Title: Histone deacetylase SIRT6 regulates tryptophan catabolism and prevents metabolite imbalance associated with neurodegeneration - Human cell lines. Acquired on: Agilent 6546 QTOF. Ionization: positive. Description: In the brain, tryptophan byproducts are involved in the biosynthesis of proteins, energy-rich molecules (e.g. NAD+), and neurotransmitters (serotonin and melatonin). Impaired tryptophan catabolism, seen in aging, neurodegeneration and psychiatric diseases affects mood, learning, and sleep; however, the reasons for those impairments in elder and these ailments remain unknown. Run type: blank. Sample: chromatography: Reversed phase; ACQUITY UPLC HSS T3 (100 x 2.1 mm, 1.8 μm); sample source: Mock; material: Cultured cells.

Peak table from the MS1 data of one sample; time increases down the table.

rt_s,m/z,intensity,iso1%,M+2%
78,146.499,4.3e4,-,-
78,109.958,4.3e4,-,-
78,263.932,4.1e4,-,-
78,154.485,3.9e4,-,-
78,338.906,3.8e4,34,67
78,85.515,3.7e4,-,-
78,160.480,3.4e4,-,-
78,270.919,3.3e4,-,-
78,324.932,3.2e4,-,-
78,99.969,3.1e4,-,-
78,105.473,3.1e4,-,-
78,145.954,3.0e4,-,-
78,425.840,3.0e4,-,-
78,91.023,2.9e4,-,-
78,62.005,2.8e4,-,-
78,265.929,2.7e4,-,-
78,213.018,2.7e4,-,-
78,121.958,2.7e4,-,-
78,117.997,2.7e4,-,-
78,96.003,2.5e4,-,-
78,90.028,2.5e4,-,-
78,84.018,2.4e4,-,-
78,304.959,2.4e4,-,-
78,312.942,2.4e4,-,-
78,140.995,2.3e4,-,-
78,188.978,2.3e4,-,-
78,144.991,2.3e4,-,-
78,131.958,2.2e4,-,-
78,139.468,2.1e4,-,-
78,186.018,2.1e4,-,-
78,312.905,2.0e4,-,-
78,269.882,2.0e4,-,-
78,269.920,1.9e4,-,-
78,294.885,1.9e4,-,-
78,168.025,1.8e4,-,-
78,87.055,1.8e4,-,-
78,115.015,1.8e4,-,-
78,260.923,1.8e4,-,-
78,123.972,1.8e4,-,-
78,296.969,1.8e4,-,-
78,385.900,1.7e4,-,-
78,401.873,1.6e4,-,-
78,104.030,1.6e4,-,-
78,259.935,1.6e4,-,-
78,174.991,1.5e4,-,-
78,54.017,1.5e4,-,-
78,170.010,1.4e4,-,-
78,231.970,1.4e4,-,-
78,138.511,1.4e4,-,-
78,133.474,1.4e4,-,-
78,108.961,1.3e4,-,-
78,175.002,1.3e4,-,-
78,109.521,1.3e4,-,-
78,126.997,1.2e4,-,-
78,286.891,1.2e4,-,-
78,208.039,1.2e4,-,-
78,275.910,1.1e4,-,-
78,314.902,1.1e4,-,-
78,65.965,1.1e4,-,-
78,96.502,1.1e4,-,-
78,68.982,1.1e4,-,-
78,326.880,1.1e4,-,-
78,208.129,1.1e4,-,-
78,85.510,1.1e4,-,-
78,257.936,1.0e4,-,-
78,328.877,1.0e4,-,-
78,89.931,1.0e4,-,-
78,189.127,1.0e4,-,-
78,128.983,9.9e3,-,-
78,142.991,9.6e3,-,-
78,132.975,9.6e3,-,-
78,113.459,9.4e3,-,-
78,134.474,9.3e3,-,-
78,176.970,9.1e3,-,-
78,77.993,8.9e3,-,-
78,91.017,8.6e3,-,-
78,128.019,8.5e3,-,-
78,247.892,8.5e3,-,-
78,417.846,7.9e3,-,-
79,173.030,4.7e4,-,-
79,350.895,4.4e4,-,-
79,74.490,4.2e4,-,-
79,180.950,4.1e4,-,-
79,309.869,4.0e4,-,-
79,132.955,3.7e4,-,-
79,182.947,3.6e4,-,-
79,114.017,3.4e4,-,-
79,233.966,3.2e4,-,-
79,130.008,2.4e4,-,-
79,139.924,1.8e4,-,-
79,134.954,1.7e4,-,-
79,104.008,1.6e4,-,-
79,123.955,1.6e4,-,-
79,133.956,1.5e4,-,-
79,141.921,1.5e4,-,-
79,116.015,1.2e4,-,-
79,273.876,1.1e4,-,-
79,208.989,1.1e4,-,-
79,352.943,1.0e4,-,-
80,157.169,4.1e4,-,-
80,147.112,1.7e4,-,-
80,158.165,8.9e3,-,-
80,353.941,7.7e3,-,-
82,606.918,5.1e4,-,-
82,126.064,4.6e4,-,-
82,147.031,3.3e4,-,-
82,156.076,2.5e4,-,-
82,175.118,1.6e4,-,-
82,217.940,1.6e4,-,-
82,201.991,8.2e3,-,-
83,304.894,4.2e4,-,-
83,356.908,4.1e4,-,-
83,203.223,3.7e4,13,-
83,230.149,3.6e4,-,-
83,424.895,3.2e4,-,-
83,236.907,3.1e4,-,-
83,372.881,2.7e4,-,-
83,492.882,2.3e4,-,-
83,312.887,2.1e4,-,-
83,237.180,2.1e4,-,-
83,209.945,1.9e4,-,-
83,79.989,1.8e4,-,-
83,65.012,1.8e4,-,-
83,168.919,1.7e4,-,-
83,560.870,1.5e4,-,-
83,274.020,1.4e4,-,-
83,314.884,1.2e4,-,-
83,279.229,1.1e4,-,-
83,133.133,1.1e4,-,-
83,448.862,9.0e3,-,-
83,380.875,8.7e3,-,-
83,306.894,8.3e3,-,-
83,672.864,7.9e3,-,-
84,440.869,2.6e4,-,-
84,225.029,2.2e4,-,-
84,508.856,1.6e4,-,-
84,128.022,1.6e4,-,-
84,576.843,1.5e4,-,-
84,216.922,1.5e4,-,-
84,628.857,1.5e4,-,-
84,159.967,1.3e4,-,-
84,644.831,1.2e4,-,-
84,712.818,1.0e4,-,-
84,650.881,1.0e4,-,-
84,696.844,9.2e3,-,-
84,320.868,9.2e3,-,-
84,456.842,7.9e3,-,-
84,232.896,7.8e3,-,-
85,770.849,5.0e4,-,-
85,786.823,4.8e4,-,-
85,394.873,4.3e4,-,-
85,199.059,4.1e4,-,-
85,462.860,4.0e4,-,-
85,183.085,3.8e4,-,-
85,854.810,3.7e4,-,-
85,838.836,3.5e4,-,-
85,922.797,3.0e4,-,-
85,326.886,2.9e4,-,-
85,598.835,2.8e4,-,-
85,530.848,2.8e4,-,-
85,245.049,2.5e4,-,-
85,734.809,2.4e4,-,-
85,666.822,2.4e4,-,-
85,802.796,2.3e4,-,-
85,190.911,2.3e4,-,-
85,990.785,2.3e4,-,-
85,906.823,2.3e4,-,-
85,870.784,2.0e4,-,-
85,140.077,1.8e4,-,-
85,938.772,1.7e4,-,-
85,108.948,1.4e4,-,-
85,302.305,1.3e4,-,-
85,312.911,1.2e4,-,-
85,176.936,1.1e4,-,-
85,260.897,1.0e4,-,-
85,228.024,9.6e3,-,-
85,135.003,9.2e3,-,-
85,109.076,8.0e3,-,-
85,210.977,7.9e3,-,-
87,185.043,5.1e4,-,-
87,169.069,4.9e4,-,-
87,188.068,4.2e4,-,-
87,170.032,4.2e4,-,-
87,212.050,2.9e4,-,-
87,188.089,2.9e4,-,-
87,127.123,2.8e4,-,-
87,184.071,2.5e4,-,-
87,248.089,2.3e4,-,-
87,280.037,1.9e4,-,-
87,112.073,1.8e4,-,-
87,200.043,1.8e4,-,-
87,59.060,1.7e4,-,-
87,274.273,1.6e4,-,-
87,158.103,1.6e4,-,-
87,204.063,1.4e4,-,-
87,80.947,8.4e3,-,-
88,58.065,4.6e4,-,-
88,171.124,1.8e4,-,-
88,123.078,1.2e4,-,-
88,118.061,1.0e4,-,-
88,243.987,9.7e3,-,-
88,117.102,8.5e3,-,-
88,123.092,7.6e3,-,-
89,207.170,4.8e4,-,-
89,166.107,4.1e4,-,-
89,186.123,2.4e4,-,-
89,113.071,2.2e4,-,-
89,85.076,1.5e4,-,-
89,112.087,1.4e4,-,-
89,578.921,1.3e4,-,-
89,115.086,1.3e4,-,-
89,201.134,1.1e4,-,-
89,115.050,1.1e4,-,-
89,185.139,1.1e4,-,-
89,607.920,1.0e4,-,-
89,99.055,8.8e3,-,-
90,148.060,5.0e4,-,-
90,90.091,4.3e4,-,-
90,147.076,4.1e4,-,-
90,162.112,3.7e4,-,-
90,208.117,2.8e4,-,-
90,258.110,2.7e4,-,-
90,76.039,2.4e4,-,-
90,275.975,2.2e4,-,-
90,158.912,2.1e4,-,-
90,252.143,1.9e4,-,-
90,172.000,1.8e4,-,-
90,176.103,1.8e4,-,-
90,74.023,1.7e4,-,-
90,310.112,1.6e4,-,-
90,289.064,1.3e4,-,-
90,361.979,1.2e4,-,-
90,278.861,1.1e4,-,-
90,256.880,9.9e3,-,-
90,285.931,8.5e3,-,-
90,389.915,8.3e3,-,-
90,291.949,7.8e3,-,-
92,235.950,4.4e4,-,-
92,240.905,3.0e4,-,-
92,368.987,3.0e4,-,-
92,373.942,2.9e4,-,-
92,180.086,2.8e4,-,-
92,308.913,2.5e4,-,-
92,292.941,2.2e4,-,-
92,164.091,2.1e4,-,-
92,153.957,2.1e4,-,-
92,177.948,2.0e4,-,-
92,202.997,1.8e4,-,-
92,360.149,1.8e4,-,-
92,198.097,1.8e4,-,-
92,236.946,1.7e4,-,-
92,194.102,1.4e4,-,-
92,242.941,1.4e4,-,-
92,102.091,1.4e4,-,-
92,251.949,1.2e4,-,-
92,267.082,1.1e4,-,-
92,313.869,1.1e4,-,-
92,377.881,1.0e4,-,-
92,297.896,9.6e3,-,-
92,773.873,9.3e3,-,-
92,222.895,9.2e3,-,-
92,139.979,8.0e3,-,-
93,98.984,5.1e4,-,-
93,658.880,3.9e4,20,-
93,127.039,3.2e4,-,-
93,210.923,1.3e4,-,-
93,674.875,1.0e4,-,-
94,203.052,1.6e4,-,-
94,379.304,9.0e3,-,-
95,172.956,3.3e4,-,-
95,269.152,2.1e4,-,-
95,74.096,2.0e4,-,-
95,119.045,1.6e4,-,-
95,174.953,1.2e4,-,-
95,293.097,1.1e4,-,-
95,109.028,1.0e4,-,-
97,352.009,2.6e4,-,-
97,336.144,2.2e4,-,-
97,217.068,1.4e4,-,-
97,244.939,1.3e4,-,-
97,212.112,1.2e4,-,-
97,332.126,1.2e4,-,-
97,228.968,1.1e4,-,-
97,132.076,1.0e4,-,-
97,285.967,9.4e3,-,-
97,471.959,8.4e3,-,-
97,329.137,7.7e3,-,-
97,321.016,7.6e3,-,-
98,120.076,4.7e4,-,-
98,115.036,4.7e4,-,-
98,86.517,4.6e4,-,-
98,94.503,3.8e4,-,-
98,57.033,3.1e4,-,-
98,227.105,3.1e4,13,-
98,138.055,2.7e4,-,-
98,652.960,2.6e4,-,-
98,90.008,2.0e4,-,-
98,341.148,1.9e4,-,-
98,112.028,1.9e4,-,-
98,115.017,1.7e4,-,-
98,422.206,1.6e4,-,-
98,170.540,1.5e4,-,-
98,163.018,1.4e4,-,-
98,326.984,1.3e4,-,-
98,374.158,1.3e4,-,-
98,102.066,1.2e4,-,-
98,144.076,1.2e4,-,-
98,62.036,1.2e4,-,-
98,357.132,1.1e4,-,-
98,372.154,1.1e4,-,-
98,83.021,1.0e4,-,-
98,84.044,1.0e4,-,-
98,107.031,9.9e3,-,-
98,345.133,9.9e3,-,-
98,438.039,9.4e3,-,-
98,209.059,9.1e3,-,-
98,238.013,8.7e3,-,-
98,78.529,8.3e3,-,-
98,139.051,8.0e3,-,-
98,402.991,7.8e3,-,-
98,188.000,7.8e3,-,-
99,343.151,5.2e4,17,-
99,274.187,4.6e4,-,-
99,75.044,4.0e4,-,-
99,255.137,3.8e4,11,-
99,64.021,3.3e4,-,-
99,355.163,2.1e4,-,-
99,401.230,1.6e4,-,-
99,341.173,1.6e4,-,-
99,217.140,1.5e4,-,-
99,177.007,1.4e4,-,-
99,356.148,1.1e4,-,-
99,561.080,1.1e4,-,-
99,348.121,9.6e3,-,-
99,137.080,9.6e3,-,-
99,403.189,8.5e3,-,-
100,199.975,3.3e4,-,-
100,184.002,3.1e4,-,-
100,285.147,2.1e4,-,-
100,178.526,1.9e4,-,-
100,107.966,1.6e4,-,-
100,540.224,1.6e4,-,-
100,313.142,1.5e4,-,-
100,346.142,1.5e4,33,-
100,317.038,1.3e4,-,-
100,137.071,1.1e4,-,-
100,403.068,1.0e4,-,-
100,322.179,1.0e4,-,-
100,241.121,8.0e3,-,-
102,73.532,4.6e4,-,-
102,148.096,4.5e4,-,-
102,165.543,4.0e4,-,-
102,859.276,3.6e4,-,-
102,199.987,3.5e4,-,-
102,186.956,3.5e4,-,-
102,130.966,2.5e4,-,-
102,110.020,2.5e4,-,-
102,171.992,2.1e4,-,-
102,88.509,1.9e4,-,-
102,327.006,1.9e4,-,-
102,323.137,1.8e4,-,-
102,478.198,1.8e4,-,-
102,192.977,1.6e4,-,-
102,299.126,1.5e4,-,-
102,157.554,1.4e4,-,-
102,156.966,1.4e4,-,-
102,174.529,1.2e4,-,-
102,236.938,1.1e4,-,-
102,89.008,1.1e4,-,-
102,161.517,1.0e4,-,-
102,122.964,1.0e4,-,-
102,74.032,8.8e3,-,-
102,96.961,8.1e3,-,-
102,283.131,7.8e3,-,-
102,340.190,7.7e3,-,-
102,217.104,7.7e3,-,-
103,145.030,2.1e4,-,-
103,153.016,1.8e4,-,-
103,211.092,1.7e4,-,-
103,308.090,1.2e4,-,-
103,298.179,1.1e4,-,-
103,769.984,1.1e4,-,-
103,68.993,8.9e3,-,-
103,177.134,8.6e3,-,-
103,310.003,8.4e3,-,-
103,628.222,7.7e3,-,-
103,161.038,7.6e3,-,-
104,381.166,1.7e4,-,-
105,574.176,4.9e4,-,-
105,460.201,4.6e4,-,-
105,390.190,4.5e4,-,-
105,406.162,4.5e4,-,-
105,365.104,2.7e4,-,-
105,73.090,2.6e4,-,-
105,74.060,2.4e4,-,-
105,428.144,2.2e4,-,-
105,795.070,2.2e4,-,-
105,202.038,2.0e4,-,-
105,405.154,1.9e4,-,-
105,202.180,1.7e4,-,-
